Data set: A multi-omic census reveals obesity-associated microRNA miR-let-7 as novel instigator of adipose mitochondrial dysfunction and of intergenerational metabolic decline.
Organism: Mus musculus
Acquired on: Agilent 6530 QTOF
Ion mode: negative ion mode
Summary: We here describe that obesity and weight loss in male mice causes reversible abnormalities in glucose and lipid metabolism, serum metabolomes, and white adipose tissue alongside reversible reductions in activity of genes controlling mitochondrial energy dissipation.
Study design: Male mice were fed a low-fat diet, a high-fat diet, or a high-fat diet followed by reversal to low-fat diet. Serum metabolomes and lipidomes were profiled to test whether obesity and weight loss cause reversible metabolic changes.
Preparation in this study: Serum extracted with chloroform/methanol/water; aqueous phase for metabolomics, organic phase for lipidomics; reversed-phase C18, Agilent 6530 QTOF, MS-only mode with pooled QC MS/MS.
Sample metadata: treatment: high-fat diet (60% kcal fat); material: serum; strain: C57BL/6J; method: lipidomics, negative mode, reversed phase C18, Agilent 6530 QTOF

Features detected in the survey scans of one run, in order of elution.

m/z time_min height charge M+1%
523.364 2.74 1.3e3 - -
300.014 2.74 1.1e3 - -
291.203 2.75 2.1e3 - -
847.235 2.75 1.2e3 - -
503.256 2.76 1.9e3 - -
621.362 2.76 1.8e3 - -
985.457 2.76 1.4e3 - -
683.232 2.77 3.3e3 - -
446.213 2.77 3.0e3 - -
903.451 2.77 2.6e3 1 50
689.250 2.77 2.6e3 - -
620.368 2.77 2.3e3 - -
473.265 2.77 1.8e3 1 42
666.438 2.77 1.7e3 - -
579.217 2.77 1.5e3 - -
959.664 2.77 1.4e3 1 77
419.217 2.77 1.3e3 - -
433.332 2.77 1.3e3 - -
1123.670 2.77 1.3e3 - -
1129.683 2.77 1.3e3 1 52
1201.239 2.77 1.2e3 - -
657.441 2.78 3.2e3 1 47
965.678 2.78 3.2e3 1 61
821.457 2.78 3.1e3 1 53
818.520 2.78 3.1e3 1 58
883.677 2.78 3.0e3 1 63
739.517 2.78 2.9e3 - -
421.255 2.78 2.6e3 1 35
1047.683 2.78 2.0e3 1 66
909.469 2.78 1.8e3 1 55
679.439 2.78 1.6e3 - -
1041.664 2.78 1.5e3 1 69
567.227 2.78 1.5e3 - -
765.234 2.78 1.5e3 - -
531.344 2.78 1.3e3 - -
1095.683 2.78 1.2e3 1 61
761.447 2.78 1.2e3 - -
597.427 2.78 1.2e3 - -
705.440 2.78 1.1e3 - -
459.216 2.79 3.2e3 - -
412.216 2.79 3.2e3 - -
347.223 2.79 2.8e3 - -
375.222 2.79 2.2e3 - -
931.676 2.79 2.0e3 1 70
429.225 2.79 2.0e3 - -
1013.677 2.79 1.9e3 1 62
759.461 2.79 1.9e3 - -
541.221 2.79 1.6e3 - -
787.452 2.79 1.5e3 1 51
511.230 2.79 1.3e3 - -
555.255 2.79 1.3e3 - -
423.348 2.79 1.1e3 - -
1200.232 2.80 2.7e3 - -
425.218 2.80 2.0e3 - -
875.467 2.80 1.9e3 1 52
277.196 2.80 1.7e3 - -
907.675 2.80 1.5e3 1 91
545.214 2.80 1.4e3 - -
395.223 2.80 1.4e3 - -
869.456 2.80 1.2e3 1 57
681.435 2.80 1.1e3 1 53
735.459 2.80 3.1e3 - -
469.262 2.80 1.8e3 - -
989.679 2.80 1.7e3 1 60
763.445 2.80 1.5e3 1 44
171.103 2.80 1.3e3 - -
845.452 2.80 1.3e3 - -
684.237 2.80 1.2e3 - -
817.471 2.80 1.1e3 - -
461.227 2.81 2.6e3 1 31
401.215 2.81 2.1e3 - -
851.467 2.81 1.7e3 1 61
692.415 2.81 1.6e3 1 57
644.369 2.81 1.4e3 - -
451.345 2.81 1.3e3 - -
625.232 2.81 1.3e3 - -
817.464 2.81 1.2e3 - -
955.678 2.81 1.1e3 1 84
388.216 2.82 3.2e3 1 38
543.226 2.82 2.2e3 - -
631.246 2.82 1.9e3 - -
339.209 2.82 1.8e3 - -
655.246 2.82 1.4e3 1 44
59.080 2.83 3.5e3 - -
371.224 2.83 1.6e3 - -
521.224 2.83 1.6e3 - -
729.455 2.84 1.5e3 1 48
335.036 2.84 1.1e3 - -
353.204 2.85 2.2e3 - -
239.099 2.85 1.4e3 - -
319.233 2.85 1.4e3 - -
242.180 2.85 1.3e3 - -
325.190 2.85 1.3e3 - -
349.239 2.86 3.6e3 1 31
475.213 2.86 1.2e3 - -
762.534 2.87 3.4e3 1 63
423.153 2.87 1.7e3 - -
113.074 2.88 3.2e3 - -
445.325 2.89 1.6e3 - -
636.424 2.89 1.2e3 1 63
